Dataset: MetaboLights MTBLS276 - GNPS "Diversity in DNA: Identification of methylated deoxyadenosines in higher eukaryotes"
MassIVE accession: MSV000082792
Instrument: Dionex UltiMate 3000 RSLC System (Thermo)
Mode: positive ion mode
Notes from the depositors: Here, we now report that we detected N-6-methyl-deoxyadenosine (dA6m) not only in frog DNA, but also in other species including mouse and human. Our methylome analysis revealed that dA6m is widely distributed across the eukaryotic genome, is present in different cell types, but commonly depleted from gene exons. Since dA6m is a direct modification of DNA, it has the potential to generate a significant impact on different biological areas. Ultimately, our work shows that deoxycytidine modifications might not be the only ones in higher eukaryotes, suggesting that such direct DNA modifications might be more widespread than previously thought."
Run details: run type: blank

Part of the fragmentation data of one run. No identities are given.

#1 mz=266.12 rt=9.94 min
mass: [59.0605,73.0283,82.9447,85.0759,89.0594,100.0756,104.0706,110.0712,111.0914,122.0814,123.0418,132.0652,133.0861,134.0811,144.0629,164.9211,165.9810,178.9022,179.0668,179.1054,180.8953,196.0122,198.0072,200.0216,209.0783,209.1178,224.0061,226.0005]
y: [29,10,9,24,30,15,48,12,10,25,13,47,10,34,100,40,10,25,11,9,14,23,25,12,14,10,26,63]

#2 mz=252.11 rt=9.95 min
mass: [59.0493,59.0605,70.0650,81.0445,85.0759,87.0444,98.0601,100.0755,104.0704,109.0760,110.0714,111.0916,112.0867,122.0708,123.0418,123.0800,124.0870,128.0704,137.0575,138.0660,146.0810,148.0772,165.1138,167.0554,193.0840,195.1003,204.1036,211.9769]
y: [57,14,9,10,11,9,10,8,64,8,22,13,24,7,48,28,9,50,11,8,100,24,10,11,42,14,11,66]

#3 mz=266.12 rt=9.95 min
mass: [59.0605,73.0285,82.9448,85.0758,89.0596,95.0603,100.0753,104.0704,110.0709,122.0809,123.0415,123.0797,124.0859,132.0655,134.0810,144.0631,163.0734,164.9214,178.9014,179.0684,180.8941,196.0108,198.0074,198.0256,209.0777,209.1165,224.0060,226.0014]
y: [22,15,13,16,39,13,18,51,13,22,42,17,19,96,36,100,14,55,22,14,20,22,54,18,38,19,16,75]

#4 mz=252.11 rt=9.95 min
mass: [56.0497,57.0336,59.0494,59.0605,81.0445,85.0759,87.0440,95.0854,97.0644,98.0598,101.0595,104.0706,109.0764,111.0917,123.0417,123.0799,124.0875,128.0705,137.0582,146.0811,148.0767,151.0976,167.0555,172.0963,193.0845,195.1003,204.1037,211.9770]
y: [25,11,54,24,9,11,9,8,8,9,10,73,9,8,42,14,10,42,25,100,10,8,13,10,34,13,11,88]

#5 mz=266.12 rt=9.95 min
mass: [59.0605,73.0282,82.9447,85.0761,89.0596,95.0240,100.0754,104.0704,110.0713,111.0918,122.0809,123.0418,123.0800,124.0873,132.0654,133.0852,134.0808,144.0632,153.0526,164.9211,178.9013,196.0113,198.0068,207.1015,207.1381,209.0785,224.0060,226.0021]
y: [42,56,16,19,44,20,24,62,21,22,50,22,15,19,100,16,51,91,17,82,40,45,45,22,17,42,45,75]

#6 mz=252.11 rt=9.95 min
mass: [56.0497,57.0337,59.0494,59.0605,83.0604,85.0759,87.0439,97.0760,101.0597,104.0706,109.0762,109.1010,110.0714,111.0914,112.0868,113.0593,123.0416,123.0805,124.0865,128.0706,146.0811,148.0769,167.0550,172.0960,193.0845,193.1231,195.0995,211.9769]
y: [10,10,43,23,7,21,10,7,7,58,8,8,23,20,9,7,30,10,10,43,100,8,11,10,31,7,18,92]

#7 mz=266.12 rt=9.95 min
mass: [59.0606,70.0651,73.0283,80.9477,85.0759,89.0597,100.0756,104.0705,122.0812,123.0420,132.0654,133.0861,134.0810,144.0632,164.9207,169.0467,178.9014,179.0671,179.1047,193.0827,196.0103,198.0067,200.0227,209.0787,209.1179,224.0061,225.0074,226.0014]
y: [18,18,24,23,17,56,21,63,61,18,100,21,45,98,76,18,25,21,18,17,35,68,19,47,17,44,19,80]

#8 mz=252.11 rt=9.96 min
mass: [56.0497,59.0494,59.0605,73.0283,85.0758,87.0438,100.0754,101.0596,104.0706,109.0761,109.1012,110.0711,111.0915,112.0866,112.8958,123.0414,123.0801,124.0869,128.0705,146.0811,148.0767,158.0817,167.0552,172.0973,193.0847,195.0991,204.1038,211.9769]
y: [13,51,11,11,12,9,11,10,79,9,11,12,9,15,10,34,26,11,43,100,13,11,13,12,33,25,9,76]

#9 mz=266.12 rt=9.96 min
mass: [59.0605,80.9477,85.0758,89.0595,100.0753,104.0703,110.0711,112.0871,122.0811,123.0414,123.0804,124.0865,132.0653,134.0807,136.0872,144.0629,164.9202,178.9020,179.0675,179.1046,180.8946,196.0112,198.0066,200.0222,207.1003,209.0782,224.0070,226.0010]
y: [66,20,26,55,23,66,26,21,51,50,22,24,100,54,23,97,81,25,24,27,19,24,68,22,21,52,52,89]

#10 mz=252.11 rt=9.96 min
mass: [56.0497,59.0494,59.0605,70.0651,81.0446,81.0698,85.0758,97.0761,98.0595,104.0705,109.0755,110.0712,111.0917,112.0871,123.0413,123.0805,124.0869,126.1019,128.0711,138.0659,146.0809,167.0560,167.0933,193.0841,195.1005,204.1031,210.9809,211.9769]
y: [25,53,27,9,10,8,24,9,17,73,10,14,12,11,50,25,11,9,45,9,100,20,8,44,24,10,12,84]

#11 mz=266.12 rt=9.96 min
mass: [56.0495,59.0605,73.0281,80.9476,85.0757,87.0915,89.0596,97.0761,100.0758,104.0704,111.0915,122.0809,123.0416,123.0801,132.0656,133.0854,134.0808,144.0629,152.0816,164.9207,179.0676,196.0122,198.0069,200.0222,209.0782,224.0067,225.0074,226.0011]
y: [16,42,39,43,40,19,41,17,42,60,42,66,24,21,100,21,44,95,17,63,18,38,43,16,43,48,22,85]

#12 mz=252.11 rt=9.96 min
mass: [56.0497,59.0492,59.0604,85.0758,86.0597,101.0596,104.0705,111.0913,112.0870,113.0595,114.1027,122.0715,123.0415,123.0916,124.0863,128.0705,146.0811,148.0770,165.1129,167.0552,172.0963,184.8881,193.0847,195.1000,204.1043,210.9812,211.9772,233.1532]
y: [12,33,27,30,8,11,68,22,12,10,9,10,34,8,8,36,100,12,8,10,8,9,38,11,10,8,72,9]
